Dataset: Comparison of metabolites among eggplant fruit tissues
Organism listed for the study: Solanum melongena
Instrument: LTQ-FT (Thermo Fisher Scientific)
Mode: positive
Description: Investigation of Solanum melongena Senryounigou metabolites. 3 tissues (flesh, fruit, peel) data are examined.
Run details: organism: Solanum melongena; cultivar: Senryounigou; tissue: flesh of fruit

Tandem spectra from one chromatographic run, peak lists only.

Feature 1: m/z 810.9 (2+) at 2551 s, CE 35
736.6|1000,679.9|309,680.5|225,737.5|190,1164.6|187
666.1|155,788.0|138,681.2|111,723.2|110,1165.6|108
722.5|103,1221.6|83,1065.5|79,793.8|72,1222.6|66
727.7|65,738.2|64,1066.6|58,788.6|54,1166.7|52
994.5|48,793.0|46

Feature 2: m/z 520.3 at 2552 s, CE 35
502.4|1000,184.1|361,503.5|207,185.1|25

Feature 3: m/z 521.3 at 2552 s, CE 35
502.4|1000,184.1|344,503.3|247,504.4|41

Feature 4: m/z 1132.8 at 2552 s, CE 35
1101.5|1000,1043.6|43,665.4|35,1083.8|29,1102.7|27

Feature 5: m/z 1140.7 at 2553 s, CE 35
1081.7|1000,1082.6|626,1121.7|375,1122.7|239,1083.6|215
1123.8|97,1084.7|53,1053.7|51,1011.6|39,1010.6|37
1054.7|32,1124.8|24

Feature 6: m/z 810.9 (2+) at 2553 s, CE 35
680.1|1000,737.1|914,736.3|886,1164.6|350,722.7|305
666.1|284,1165.5|191,1065.5|162,1221.6|161,788.0|160
681.2|146,793.2|129,788.7|128,1222.6|104,727.7|86
1066.6|81,994.6|67,728.7|63,995.5|60,1166.8|54
671.3|52,658.2|51

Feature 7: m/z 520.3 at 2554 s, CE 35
502.4|1000,184.1|451,503.5|210,185.1|21

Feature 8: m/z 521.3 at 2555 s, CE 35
502.4|1000,184.1|396,503.4|256,504.5|51,185.1|24

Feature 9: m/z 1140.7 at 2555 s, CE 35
1081.6|1000,1082.7|566,1121.6|351,1122.6|255,1083.7|221
1123.6|83,1084.7|69,1053.7|43,1010.6|39,1124.6|27
1111.5|23

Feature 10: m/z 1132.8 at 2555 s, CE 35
1101.4|1000,1043.4|32,1102.6|22

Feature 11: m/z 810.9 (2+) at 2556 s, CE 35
737.1|1000,736.4|954,680.5|597,679.9|587,1164.5|328
666.1|310,722.6|298,1165.6|211,788.7|203,787.9|194
1221.7|176,793.2|152,1065.5|126,1222.6|87,667.0|70
727.7|68,738.1|64,681.5|64,994.5|62,723.4|56
1066.6|56,671.4|51

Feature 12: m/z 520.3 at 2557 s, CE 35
502.4|1000,184.1|420,503.5|226,185.3|25

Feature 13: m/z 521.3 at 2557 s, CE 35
502.4|1000,184.1|435,503.4|294,504.5|48,185.1|27

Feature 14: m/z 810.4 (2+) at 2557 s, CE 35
736.6|1000,679.9|427,680.6|222,737.6|192,666.2|189
1164.6|184,722.6|165,788.2|116,1065.6|91,1165.6|89
1221.6|78,793.2|77,727.8|76,1066.6|58,994.6|53
1222.7|50,1166.6|41,723.6|41,794.1|40,667.1|32
681.4|31,671.4|30

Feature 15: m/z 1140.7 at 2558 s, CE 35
1081.7|1000,1082.7|609,1121.7|368,1083.7|260,1122.7|212
1123.7|100,1084.7|73,1010.7|44,1111.6|27,1053.7|27
1054.7|27,1011.6|25,1112.7|21

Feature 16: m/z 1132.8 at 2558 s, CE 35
1101.4|1000,1102.4|58,1043.5|39,665.3|23

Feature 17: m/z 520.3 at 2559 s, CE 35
502.4|1000,184.1|424,503.5|283,185.1|27

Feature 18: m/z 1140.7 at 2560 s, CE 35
1081.6|1000,1082.7|564,1121.6|385,1122.6|251,1083.8|196
1123.7|88,1010.6|55,1084.7|54,1111.7|29,1124.9|27
1011.6|24

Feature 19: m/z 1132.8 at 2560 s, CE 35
1101.5|1000,1100.8|83,1102.4|39,1043.5|27,665.4|25
1083.5|25

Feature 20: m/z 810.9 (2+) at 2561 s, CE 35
736.7|1000,680.1|624,737.6|235,1164.5|176,666.1|163
722.6|130,681.1|124,1165.5|113,788.6|108,787.9|104
1065.6|70,1221.6|70,727.6|68,1222.7|57,793.7|55
792.9|53,667.1|43,723.8|40,1166.6|38,1066.6|37
671.5|33,994.4|31

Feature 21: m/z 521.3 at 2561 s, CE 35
502.4|1000,184.2|440,503.4|266

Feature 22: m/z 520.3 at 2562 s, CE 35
502.4|1000,184.1|407,503.4|251

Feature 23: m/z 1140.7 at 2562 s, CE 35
1081.7|1000,1082.7|575,1121.7|399,1083.6|204,1122.7|199
1123.7|96,1084.7|61,1053.6|46,1111.7|39,1010.7|35
1011.6|31,1124.5|28,1054.6|25,1055.7|23,880.6|22

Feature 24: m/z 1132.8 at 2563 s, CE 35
1101.5|1000,1102.6|56,665.3|37

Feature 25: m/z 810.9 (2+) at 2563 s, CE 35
680.1|1000,736.4|966,737.2|810,1164.6|318,788.2|289
1165.6|195,722.4|171,665.9|163,681.1|153,1221.6|139
666.7|139,1065.5|128,723.2|101,738.2|101,1222.6|80
793.7|75,1166.5|73,727.7|70,994.6|63,308.1|63
1066.4|62,792.9|61

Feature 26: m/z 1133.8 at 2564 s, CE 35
1101.5|1000,1102.5|469,1043.5|43,665.3|22

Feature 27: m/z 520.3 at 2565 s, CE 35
502.3|1000,184.2|435,503.4|269,185.2|26

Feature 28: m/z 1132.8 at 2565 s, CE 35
1101.5|1000,1102.5|43,1043.3|27,665.4|26

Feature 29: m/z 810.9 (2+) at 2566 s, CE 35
736.6|1000,680.1|664,666.2|194,788.2|180,1164.6|177
681.0|166,737.5|165,722.6|152,1065.5|122,1221.7|120
1165.6|113,727.6|82,793.6|71,723.6|51,1166.5|49
994.5|46,1066.6|44,1222.7|41,789.0|38,995.7|35
792.8|31,1067.6|29

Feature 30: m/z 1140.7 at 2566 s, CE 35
1081.6|1000,1082.7|569,1121.7|371,1122.7|221,1083.6|203
1123.7|73,1084.6|59,1053.7|45,1011.7|39,1010.8|34
1124.7|31,1111.8|31,914.6|25,1054.7|22
